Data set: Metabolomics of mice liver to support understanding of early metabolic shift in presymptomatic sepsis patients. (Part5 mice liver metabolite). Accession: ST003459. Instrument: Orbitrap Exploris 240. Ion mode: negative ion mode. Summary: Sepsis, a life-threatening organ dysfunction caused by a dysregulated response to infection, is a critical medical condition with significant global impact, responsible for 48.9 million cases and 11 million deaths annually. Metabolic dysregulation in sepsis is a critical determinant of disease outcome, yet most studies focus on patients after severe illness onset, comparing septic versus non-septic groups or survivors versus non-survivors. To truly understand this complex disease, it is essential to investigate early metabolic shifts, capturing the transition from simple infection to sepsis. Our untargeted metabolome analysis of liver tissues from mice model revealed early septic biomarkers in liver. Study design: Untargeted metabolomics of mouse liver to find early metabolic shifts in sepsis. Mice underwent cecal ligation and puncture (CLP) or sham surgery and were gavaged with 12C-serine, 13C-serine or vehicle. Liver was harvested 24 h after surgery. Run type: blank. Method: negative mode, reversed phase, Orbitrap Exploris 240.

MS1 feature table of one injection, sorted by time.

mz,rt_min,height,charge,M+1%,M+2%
344.853,0.03,8.2e4,-,-,-
159.897,0.05,5.7e4,-,-,-
279.906,0.05,2.8e4,-,-,-
228.908,0.05,2.5e4,-,-,-
349.829,0.06,8.5e4,1,25,-
418.755,0.06,3.1e4,-,-,-
163.847,0.07,8.8e4,-,-,-
165.844,0.07,3.7e4,-,-,-
158.939,0.07,3.4e4,-,-,-
132.923,0.07,2.6e4,-,-,-
303.914,0.07,2.3e4,-,-,-
197.808,0.09,2.4e4,-,-,-
234.924,0.10,7.8e4,-,-,-
178.981,0.10,5.8e4,-,-,-
346.827,0.10,2.4e4,-,-,-
215.862,0.10,2.3e4,-,-,-
451.808,0.11,3.0e4,-,-,-
191.867,0.11,2.3e4,-,-,-
673.741,0.11,2.3e4,-,-,-
233.861,0.11,2.3e4,-,-,-
150.983,0.12,1.0e5,-,-,-
108.989,0.12,5.5e4,-,-,-
533.774,0.12,3.1e4,-,-,-
335.862,0.13,8.3e4,-,-,-
337.861,0.13,7.3e4,-,-,-
188.942,0.13,6.0e4,-,-,-
408.789,0.13,5.8e4,-,-,-
340.855,0.13,5.6e4,-,-,-
203.906,0.13,5.2e4,-,-,-
292.869,0.13,5.0e4,-,-,-
312.851,0.13,4.5e4,-,-,-
327.831,0.13,4.2e4,-,-,-
157.942,0.13,4.1e4,-,-,-
87.925,0.13,4.1e4,-,-,-
538.747,0.13,3.9e4,-,-,-
258.916,0.13,3.6e4,-,-,-
416.847,0.13,3.2e4,-,-,-
609.721,0.13,3.1e4,-,-,-
300.833,0.13,2.9e4,-,-,-
451.791,0.13,2.4e4,-,-,-
276.875,0.13,2.3e4,-,-,-
149.962,0.13,2.3e4,-,-,-
334.863,0.14,9.6e4,-,-,-
138.907,0.14,9.1e4,-,-,-
362.875,0.14,8.9e4,-,-,-
163.929,0.14,7.6e4,-,-,-
262.858,0.14,7.1e4,-,-,-
611.718,0.14,6.4e4,1,42,30
498.785,0.14,6.1e4,1,22,-
334.880,0.14,5.9e4,-,-,-
654.720,0.14,5.9e4,-,-,-
252.829,0.14,5.1e4,-,-,-
525.808,0.14,4.8e4,-,-,-
280.869,0.14,4.7e4,-,-,-
321.872,0.14,4.1e4,-,-,-
264.874,0.14,3.3e4,-,-,-
318.798,0.14,3.1e4,-,-,-
162.934,0.14,3.1e4,-,-,-
320.864,0.14,2.5e4,-,-,-
294.870,0.14,2.4e4,-,-,-
449.792,0.14,2.3e4,-,-,-
349.868,0.16,9.6e4,-,-,-
274.859,0.16,8.7e4,-,-,-
148.919,0.16,7.5e4,-,-,-
207.919,0.16,6.6e4,-,-,-
556.720,0.16,6.0e4,-,-,-
263.866,0.16,5.0e4,-,-,-
229.937,0.16,4.0e4,-,-,-
185.947,0.16,3.7e4,-,-,-
539.787,0.16,3.0e4,-,-,-
175.942,0.16,3.0e4,-,-,-
486.787,0.16,2.9e4,-,-,-
497.813,0.16,2.7e4,-,-,-
101.952,0.16,2.4e4,-,-,-
554.720,0.17,1.0e5,-,-,-
298.835,0.17,9.0e4,-,-,-
328.827,0.17,9.0e4,-,-,-
128.878,0.17,8.2e4,-,-,-
100.904,0.17,7.6e4,-,-,-
322.879,0.17,6.8e4,-,-,-
100.953,0.17,5.4e4,-,-,-
92.920,0.17,5.0e4,-,-,-
316.870,0.17,4.8e4,-,-,-
142.897,0.17,4.6e4,-,-,-
476.818,0.17,3.8e4,-,-,-
159.916,0.17,3.6e4,-,-,-
159.893,0.17,3.5e4,-,-,-
492.794,0.17,3.4e4,-,-,-
325.833,0.17,3.1e4,-,-,-
149.887,0.17,3.1e4,-,-,-
324.835,0.17,2.7e4,-,-,-
199.887,0.17,2.5e4,-,-,-
240.903,0.17,2.5e4,-,-,-
566.721,0.17,2.5e4,-,-,-
264.836,0.17,2.4e4,-,-,-
89.941,0.17,2.3e4,-,-,-
567.726,0.17,2.3e4,-,-,-
237.908,0.17,2.2e4,-,-,-
330.887,0.18,8.5e4,-,-,-
121.913,0.18,7.4e4,-,-,-
197.890,0.18,5.8e4,-,-,-
153.900,0.18,5.4e4,-,-,-
447.815,0.18,3.4e4,-,-,-
339.838,0.18,3.4e4,-,-,-
316.801,0.18,3.3e4,-,-,-
178.904,0.18,3.1e4,-,-,-
306.869,0.18,3.0e4,-,-,-
342.833,0.18,2.7e4,-,-,-
305.860,0.18,2.6e4,-,-,-
340.836,0.18,2.4e4,-,-,-
509.797,0.19,4.0e4,-,-,-
420.790,0.19,3.6e4,-,-,-
521.774,0.19,3.3e4,-,-,-
119.931,0.19,2.5e4,-,-,-
453.786,0.20,7.9e4,-,-,-
212.882,0.20,4.7e4,-,-,-
328.894,0.20,2.6e4,-,-,-
159.887,0.21,7.5e4,-,-,-
344.829,0.21,2.7e4,-,-,-
108.936,0.21,2.6e4,-,-,-
583.744,0.21,2.5e4,-,-,-
178.880,0.22,7.5e4,-,-,-
210.885,0.22,6.2e4,-,-,-
270.866,0.22,3.8e4,-,-,-
198.803,0.22,3.8e4,-,-,-
123.911,0.22,3.6e4,-,-,-
320.858,0.22,3.5e4,-,-,-
564.727,0.22,2.5e4,-,-,-
196.805,0.22,2.4e4,-,-,-
178.815,0.22,2.3e4,-,-,-
138.860,0.24,8.9e4,-,-,-
184.957,0.24,7.2e4,-,-,-
161.885,0.24,4.7e4,-,-,-
343.870,0.24,3.3e4,-,-,-
599.717,0.24,2.8e4,-,-,-
197.940,0.25,9.5e4,-,-,-
255.770,0.25,5.6e4,-,-,-
253.773,0.25,3.5e4,-,-,-
189.858,0.25,3.0e4,-,-,-
257.768,0.25,2.9e4,-,-,-
414.801,0.25,2.9e4,-,-,-
416.797,0.26,6.5e4,-,-,-
342.871,0.26,3.0e4,-,-,-
172.938,0.27,4.1e4,-,-,-
168.946,0.27,3.4e4,-,-,-
171.941,0.27,3.0e4,-,-,-
188.908,0.27,2.8e4,-,-,-
562.728,0.28,3.1e4,-,-,-
193.877,0.28,3.1e4,-,-,-
196.941,0.29,1.0e5,-,-,-
334.838,0.29,9.3e4,-,-,-
236.759,0.29,5.4e4,-,-,-
336.835,0.29,3.7e4,-,-,-
126.952,0.29,3.0e4,-,-,-
260.838,0.29,2.8e4,-,-,-
346.865,0.31,5.7e4,-,-,-
387.794,0.31,3.2e4,-,-,-
164.836,0.33,4.2e4,-,-,-
180.879,0.33,3.3e4,-,-,-
199.936,0.34,6.5e4,-,-,-
301.885,0.35,3.1e4,-,-,-
418.796,0.38,3.1e4,-,-,-
383.851,0.38,2.7e4,-,-,-
200.933,0.39,7.4e4,-,-,-
335.839,0.39,2.3e4,-,-,-
151.897,0.42,5.6e4,-,-,-
142.947,0.42,4.9e4,-,-,-
215.926,0.44,3.7e4,-,-,-
169.945,0.44,3.2e4,-,-,-
462.797,0.45,3.2e4,-,-,-
208.934,0.45,2.9e4,-,-,-
424.805,0.46,2.5e4,-,-,-
117.936,0.47,4.7e4,-,-,-
459.799,0.51,3.2e4,-,-,-
226.900,0.52,7.9e4,-,-,-
214.893,0.52,2.6e4,-,-,-
467.789,0.52,2.4e4,-,-,-
124.891,0.52,2.3e4,-,-,-
216.872,0.54,3.6e4,-,-,-
228.897,0.55,3.0e4,-,-,-
208.934,0.55,2.5e4,-,-,-
161.926,0.58,4.0e4,-,-,-
320.865,0.60,2.7e4,-,-,-
224.921,0.61,3.0e4,-,-,-
147.935,0.61,2.7e4,-,-,-
313.869,0.61,2.3e4,-,-,-
244.885,0.61,2.2e4,-,-,-
252.916,0.62,8.8e4,-,-,-
242.888,0.62,7.3e4,-,-,-
93.909,0.62,3.6e4,-,-,-
543.803,0.62,3.0e4,-,-,-
218.869,0.63,2.6e4,-,-,-
208.934,0.65,2.6e4,-,-,-
181.907,0.66,3.0e4,-,-,-
155.910,0.68,6.5e4,-,-,-
216.870,0.68,3.8e4,-,-,-
107.907,0.68,3.1e4,-,-,-
469.782,0.68,2.3e4,-,-,-
119.908,0.70,9.6e4,-,-,-
210.879,0.70,7.4e4,-,-,-
101.934,0.70,6.0e4,-,-,-
195.811,0.70,5.9e4,-,-,-
99.926,0.70,5.3e4,-,-,-
163.897,0.70,4.5e4,-,-,-
130.936,0.70,4.2e4,-,-,-
115.921,0.70,4.0e4,-,-,-
199.805,0.70,3.8e4,-,-,-
177.845,0.70,3.4e4,-,-,-
147.947,0.70,3.1e4,-,-,-
158.939,0.70,3.0e4,-,-,-
171.904,0.70,2.9e4,-,-,-
134.895,0.70,2.8e4,-,-,-
287.869,0.70,2.3e4,-,-,-
208.934,0.71,3.3e4,-,-,-
114.918,0.72,2.7e4,-,-,-
142.947,0.74,3.4e4,-,-,-
416.847,0.74,2.4e4,-,-,-
212.876,0.78,2.7e4,-,-,-
216.870,0.79,3.6e4,-,-,-
352.853,0.83,7.1e4,-,-,-
267.887,0.83,3.1e4,-,-,-
500.785,0.87,3.9e4,-,-,-
275.919,0.90,8.2e4,-,-,-
455.787,0.90,3.6e4,-,-,-
235.910,0.90,2.5e4,-,-,-
303.914,0.91,8.7e4,-,-,-
265.890,0.91,8.6e4,-,-,-
150.876,0.91,3.8e4,-,-,-
455.759,0.91,3.4e4,-,-,-
295.882,0.91,3.3e4,-,-,-
216.871,0.91,3.1e4,-,-,-
261.851,0.91,2.7e4,-,-,-
646.687,0.94,3.1e4,-,-,-
566.722,0.94,2.6e4,-,-,-
145.941,0.97,5.4e4,-,-,-
246.965,0.99,5.1e4,-,-,-
248.904,1.00,1.0e5,-,-,-
227.879,1.00,2.5e4,-,-,-
450.845,1.01,1.0e5,-,-,-
466.817,1.01,8.9e4,-,-,-
178.949,1.01,8.6e4,-,-,-
365.884,1.01,7.7e4,-,-,-
205.936,1.01,6.7e4,-,-,-
437.814,1.01,6.2e4,-,-,-
158.908,1.01,5.5e4,-,-,-
158.978,1.01,4.1e4,-,-,-
322.887,1.01,4.0e4,-,-,-
482.812,1.01,3.9e4,-,-,-
328.894,1.01,3.9e4,-,-,-
136.872,1.01,3.7e4,-,-,-
342.825,1.01,3.2e4,-,-,-
149.937,1.01,3.0e4,-,-,-
276.896,1.01,2.9e4,-,-,-
468.817,1.01,2.6e4,-,-,-
478.817,1.01,2.5e4,-,-,-
100.905,1.01,2.4e4,-,-,-
220.909,1.02,9.7e4,-,-,-
195.907,1.02,4.6e4,-,-,-
134.875,1.02,3.3e4,-,-,-
172.830,1.04,5.3e4,-,-,-
170.833,1.05,9.7e4,-,-,-
316.801,1.10,3.6e4,-,-,-
185.845,1.10,2.9e4,-,-,-
158.847,1.11,9.5e4,-,-,-
314.736,1.11,9.1e4,-,-,-
312.738,1.11,8.9e4,-,-,-
167.841,1.11,8.0e4,-,-,-
141.868,1.11,7.7e4,-,-,-
203.082,1.11,7.2e4,-,-,-
203.087,1.11,5.1e4,-,-,-
163.897,1.11,4.9e4,-,-,-
201.071,1.11,3.9e4,-,-,-
200.851,1.11,3.2e4,-,-,-
265.851,1.12,7.4e4,-,-,-
223.839,1.12,4.3e4,-,-,-
183.848,1.12,4.2e4,-,-,-
257.857,1.12,3.7e4,-,-,-
184.856,1.12,3.6e4,-,-,-
222.842,1.12,2.8e4,-,-,-
202.848,1.12,2.6e4,-,-,-
186.853,1.12,2.6e4,-,-,-
224.827,1.12,2.5e4,-,-,-
203.074,1.12,2.4e4,-,-,-
157.863,1.14,9.7e4,-,-,-
102.934,1.14,9.0e4,-,-,-
171.879,1.14,8.3e4,-,-,-
249.789,1.14,8.1e4,-,-,-
261.816,1.14,7.7e4,-,-,-
283.856,1.14,7.5e4,-,-,-
232.764,1.14,6.8e4,-,-,-
173.876,1.14,6.0e4,-,-,-
159.860,1.14,5.7e4,-,-,-
191.867,1.14,5.5e4,-,-,-
267.848,1.14,5.2e4,-,-,-
285.853,1.14,4.9e4,-,-,-
234.761,1.14,4.8e4,-,-,-
143.865,1.14,4.3e4,-,-,-
230.766,1.14,4.0e4,-,-,-
322.768,1.14,3.0e4,-,-,-
324.764,1.14,2.7e4,-,-,-
217.851,1.14,2.5e4,-,-,-
174.829,1.14,2.4e4,-,-,-
168.836,1.15,6.1e4,-,-,-
269.846,1.15,2.6e4,-,-,-
195.907,1.16,3.9e4,-,-,-
145.941,1.17,5.6e4,-,-,-
107.907,1.17,2.8e4,-,-,-
387.794,1.17,2.3e4,-,-,-
187.861,1.18,9.9e4,-,-,-
224.921,1.18,9.2e4,-,-,-
244.885,1.18,6.3e4,-,-,-
214.892,1.18,6.1e4,-,-,-
189.858,1.18,6.1e4,-,-,-
106.944,1.18,5.2e4,-,-,-
153.900,1.18,5.1e4,-,-,-
215.926,1.18,4.9e4,-,-,-
207.918,1.18,4.1e4,-,-,-
159.887,1.18,4.1e4,-,-,-
673.705,1.18,3.9e4,-,-,-
162.933,1.18,3.7e4,-,-,-
186.898,1.18,3.6e4,-,-,-
124.891,1.18,3.4e4,-,-,-
161.885,1.18,3.3e4,-,-,-
152.905,1.18,2.9e4,-,-,-
199.887,1.18,2.6e4,-,-,-
528.783,1.18,2.4e4,-,-,-
232.859,1.20,7.4e4,-,-,-
119.908,1.20,5.3e4,-,-,-
234.856,1.20,4.9e4,-,-,-
101.934,1.20,3.3e4,-,-,-
99.926,1.20,2.9e4,-,-,-
130.937,1.20,2.7e4,-,-,-
115.921,1.20,2.4e4,-,-,-
222.985,1.22,9.7e4,-,-,-
231.879,1.22,5.6e4,-,-,-
241.908,1.22,5.5e4,-,-,-
199.936,1.22,3.6e4,-,-,-
251.002,1.22,3.4e4,-,-,-
194.907,1.22,3.1e4,-,-,-
221.851,1.22,2.7e4,-,-,-
194.924,1.22,2.5e4,-,-,-
176.979,1.23,1.0e5,-,-,-
194.990,1.23,5.0e4,-,-,-
251.938,1.23,4.0e4,-,-,-
184.879,1.23,3.7e4,-,-,-
151.914,1.23,3.5e4,-,-,-
133.903,1.23,2.7e4,-,-,-
148.984,1.23,2.4e4,-,-,-
222.903,1.23,2.3e4,-,-,-
143.932,1.23,2.3e4,-,-,-
418.796,1.32,2.2e4,-,-,-
416.797,1.33,3.5e4,-,-,-
208.935,1.35,3.2e4,-,-,-
215.905,1.37,5.7e4,-,-,-
179.928,1.37,5.2e4,-,-,-
146.942,1.37,2.4e4,-,-,-
98.907,1.38,7.7e4,-,-,-
349.868,1.38,6.9e4,-,-,-
326.830,1.38,6.6e4,1,13,48
339.839,1.38,4.2e4,-,-,-
228.960,1.38,3.8e4,-,-,-
159.916,1.38,2.5e4,-,-,-
334.863,1.38,2.5e4,-,-,-
172.868,1.39,1.0e5,-,-,-
344.866,1.39,9.9e4,1,16,39
256.955,1.39,9.1e4,-,-,-
187.861,1.39,8.2e4,-,-,-
210.885,1.39,8.1e4,-,-,-
164.836,1.39,7.9e4,-,-,-
274.859,1.39,7.5e4,1,17,-
159.869,1.39,7.3e4,-,-,-
183.848,1.39,6.7e4,-,-,-
189.858,1.39,6.4e4,-,-,-
212.882,1.39,6.4e4,-,-,-
92.920,1.39,5.8e4,-,-,-
153.900,1.39,5.8e4,-,-,-
197.890,1.39,5.6e4,-,-,-
248.887,1.39,5.5e4,-,-,-
138.907,1.39,5.4e4,-,-,-
193.877,1.39,4.8e4,-,-,-
163.929,1.39,4.6e4,-,-,-
138.860,1.39,4.4e4,-,-,-
185.845,1.39,4.1e4,-,-,-
152.978,1.39,4.0e4,-,-,-
315.085,1.39,4.0e4,-,-,-
207.919,1.39,3.9e4,-,-,-
258.916,1.39,3.6e4,-,-,-
149.887,1.39,3.4e4,-,-,-
209.927,1.39,3.3e4,-,-,-
203.906,1.39,2.8e4,-,-,-
100.905,1.39,2.6e4,-,-,-
130.875,1.39,2.5e4,-,-,-
554.720,1.39,2.5e4,-,-,-
180.879,1.39,2.3e4,-,-,-
204.897,1.39,2.3e4,-,-,-
257.914,1.40,8.5e4,-,-,-
334.838,1.40,6.4e4,1,16,45
238.858,1.40,4.1e4,-,-,-
210.950,1.40,4.1e4,-,-,-
234.761,1.40,2.6e4,-,-,-
